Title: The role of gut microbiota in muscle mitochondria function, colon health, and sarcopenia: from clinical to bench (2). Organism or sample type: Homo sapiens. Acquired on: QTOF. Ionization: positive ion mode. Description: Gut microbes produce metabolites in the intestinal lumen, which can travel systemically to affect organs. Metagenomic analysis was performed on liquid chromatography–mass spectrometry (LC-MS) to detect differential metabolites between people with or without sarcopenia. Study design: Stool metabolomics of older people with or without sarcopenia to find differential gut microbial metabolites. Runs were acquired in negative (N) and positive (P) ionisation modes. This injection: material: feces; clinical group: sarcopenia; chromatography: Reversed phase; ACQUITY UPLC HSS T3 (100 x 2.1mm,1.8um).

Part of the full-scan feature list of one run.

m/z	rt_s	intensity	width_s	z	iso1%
623.3	280	1.1e3	4	1	34
244.2	280	3.8e2	2	-	-
83.0	280	3.5e2	2	-	-
581.4	280	3.2e2	9	-	-
146.1	280	1.3e3	2	-	-
222.1	280	4.8e2	3	-	-
105.0	280	4.3e2	3	-	-
339.0	281	3.4e2	2	-	-
205.1	281	1.0e3	3	-	-
155.0	281	7.8e2	2	-	-
127.1	281	4.4e2	13	-	-
616.3	282	5.8e2	7	-	-
613.3	282	3.0e2	4	-	-
317.2	283	8.8e2	6	-	-
631.3	283	5.6e2	7	-	-
639.3	283	4.7e2	8	-	-
130.2	283	2.8e2	5	-	-
335.2	284	3.4e2	2	-	-
319.2	285	9.0e2	7	-	-
267.1	285	3.6e2	2	-	-
341.1	285	5.3e2	2	-	-
303.1	285	5.0e2	6	-	-
94.0	285	3.7e2	3	-	-
647.3	287	9.0e2	4	1	38
353.2	288	8.4e2	3	-	-
937.5	288	7.4e2	2	1	45
196.1	288	5.5e2	3	-	-
641.4	289	1.3e3	2	1	39
305.2	289	1.1e3	4	-	-
663.3	289	1.0e3	2	-	-
359.1	289	8.2e2	3	-	-
309.2	289	3.2e2	4	-	-
624.3	289	4.0e2	6	-	-
114.9	290	2.8e2	11	-	-
309.2	290	4.0e2	3	-	-
100.0	291	4.0e2	31	-	-
130.2	291	3.1e2	3	-	-
430.3	292	4.5e2	5	-	-
103.0	292	3.0e2	3	-	-
496.3	294	4.5e2	2	-	-
211.1	294	3.3e2	5	-	-
309.2	294	6.1e2	4	-	-
211.1	294	4.7e2	4	-	-
83.0	294	3.6e2	23	-	-
81.1	295	3.1e2	8	-	-
307.2	295	2.8e2	6	-	-
181.1	295	5.3e2	35	-	-
267.2	295	4.0e2	7	-	-
174.0	295	3.8e2	22	-	-
609.3	295	3.3e2	6	-	-
351.2	296	3.6e2	4	-	-
387.2	296	1.1e3	3	-	-
355.2	296	3.6e2	2	-	-
175.0	297	3.3e2	5	-	-
647.3	297	5.1e2	4	-	-
232.1	298	5.2e2	6	-	-
357.2	298	1.1e3	3	-	-
239.1	298	2.7e2	4	-	-
199.1	299	2.9e2	10	-	-
213.1	300	5.3e2	39	-	-
81.1	300	4.9e2	8	-	-
113.1	300	4.8e2	19	-	-
281.2	301	3.7e2	5	-	-
95.1	301	2.9e2	6	-	-
339.2	301	2.7e2	5	-	-
291.2	301	2.9e2	3	-	-
655.4	302	5.9e2	9	-	-
235.1	302	6.1e2	41	-	-
198.1	302	5.6e2	2	-	-
307.2	302	5.5e2	7	-	-
476.4	302	4.4e2	2	-	-
623.3	303	1.2e3	12	1	37
239.2	303	3.6e2	5	-	-
565.4	303	2.6e2	3	-	-
143.0	303	9.0e2	86	-	-
241.0	303	3.0e2	7	-	-
160.0	304	2.5e2	3	-	-
163.1	304	1.3e3	24	-	-
255.2	305	3.9e2	18	-	-
296.3	305	3.5e2	2	-	-
351.2	305	2.6e2	5	-	-
253.1	305	5.5e2	37	-	-
227.2	305	4.3e2	9	-	-
207.2	305	4.2e2	8	-	-
81.1	305	3.9e2	6	-	-
337.2	305	3.8e2	29	-	-
95.1	305	3.8e2	5	-	-
195.1	306	8.9e2	32	-	-
309.2	306	7.2e2	6	-	-
193.1	306	4.4e2	8	-	-
211.1	306	4.0e2	28	-	-
221.1	306	3.7e2	28	-	-
305.2	306	2.9e2	5	-	-
253.2	306	2.6e2	4	-	-
281.2	306	4.0e2	7	-	-
211.1	306	3.7e2	9	-	-
545.3	306	3.3e2	3	-	-
277.1	307	3.4e2	5	-	-
297.2	307	3.9e2	18	-	-
239.2	308	4.7e2	5	-	-
476.4	308	3.9e2	4	-	-
293.1	308	3.0e2	5	-	-
259.9	308	2.6e2	5	-	-
547.3	308	1.3e3	4	1	37
494.3	308	7.0e2	3	-	-
565.4	308	2.9e2	8	-	-
98.1	309	9.4e2	4	-	-
242.1	309	8.1e2	3	-	-
345.1	309	7.2e2	3	-	-
114.1	309	7.1e2	4	-	-
635.2	309	6.5e2	2	-	-
349.2	309	6.1e2	21	-	-
146.1	309	4.8e2	3	-	-
259.1	310	4.7e2	2	-	-
349.2	311	6.2e2	20	-	-
295.2	311	5.7e2	19	-	-
609.4	311	4.8e2	2	-	-
95.1	311	3.0e2	4	-	-
163.1	312	1.3e3	61	-	-
225.1	312	6.4e2	14	-	-
265.1	312	5.4e2	32	-	-
545.3	312	2.8e2	4	-	-
289.2	312	3.5e2	5	-	-
95.1	312	4.6e2	8	-	-
281.2	312	4.6e2	4	-	-
309.2	313	6.8e2	9	-	-
209.2	313	4.7e2	18	-	-
279.2	313	4.4e2	22	-	-
563.4	313	3.3e2	6	-	-
99.0	313	3.1e2	3	-	-
81.1	313	5.2e2	4	-	-
207.2	313	3.9e2	3	-	-
241.1	314	3.8e2	17	-	-
430.3	314	3.0e2	3	-	-
307.2	314	7.4e2	8	-	-
211.2	315	4.7e2	9	-	-
83.0	315	2.8e2	7	-	-
365.2	315	6.4e2	26	-	-
127.1	315	3.5e2	9	-	-
251.1	315	3.4e2	28	-	-
416.4	316	3.9e2	3	-	-
347.2	316	5.3e2	34	-	-
565.4	316	3.1e2	3	-	-
180.1	317	4.9e2	4	-	-
249.1	317	4.9e2	20	-	-
281.2	317	4.3e2	4	-	-
303.2	317	3.3e2	2	-	-
85.1	317	3.2e2	9	-	-
428.3	317	8.8e2	5	-	-
251.2	317	7.0e2	26	-	-
239.2	317	4.6e2	10	-	-
269.2	317	3.0e2	5	-	-
194.0	317	2.6e2	4	-	-
309.1	318	1.2e3	3	-	-
200.2	318	8.4e2	12	-	-
309.2	318	6.9e2	8	-	-
160.0	318	3.1e2	6	-	-
397.2	318	3.2e2	4	-	-
81.0	318	3.0e2	4	-	-
222.1	319	5.2e2	12	-	-
383.2	319	3.5e2	11	-	-
378.2	319	3.5e2	15	-	-
291.2	319	2.8e2	8	-	-
267.2	319	7.9e2	27	-	-
279.2	319	4.7e2	18	-	-
130.2	319	3.8e2	34	-	-
183.1	319	3.0e2	6	-	-
565.4	319	2.8e2	6	-	-
534.4	320	8.2e2	3	-	-
95.1	320	4.7e2	9	-	-
357.2	320	4.7e2	3	-	-
239.2	320	4.2e2	4	-	-
363.2	320	2.8e2	7	-	-
360.2	320	5.6e2	30	-	-
267.2	320	5.6e2	29	-	-
325.2	320	4.9e2	9	-	-
81.1	321	4.7e2	8	-	-
207.2	321	3.7e2	9	-	-
351.2	321	3.6e2	18	-	-
317.1	321	3.3e2	2	-	-
283.2	321	3.9e2	20	-	-
430.2	322	7.8e2	5	-	-
549.3	322	7.7e2	7	-	-
81.1	322	4.4e2	6	-	-
529.9	322	2.7e2	5	-	-
292.2	323	5.1e2	3	-	-
193.1	323	3.2e2	15	-	-
480.3	324	1.2e3	2	-	-
216.2	324	8.1e2	3	-	-
547.3	324	6.3e2	7	-	-
95.1	324	3.9e2	7	-	-
363.2	324	2.5e2	2	-	-
367.2	325	5.1e2	37	-	-
281.2	325	4.5e2	5	-	-
549.4	325	4.2e2	7	-	-
291.3	325	5.6e2	3	-	-
259.9	325	3.3e2	4	-	-
325.2	326	5.1e2	2	-	-
412.3	326	1.0e3	4	-	-
251.2	326	5.7e2	5	-	-
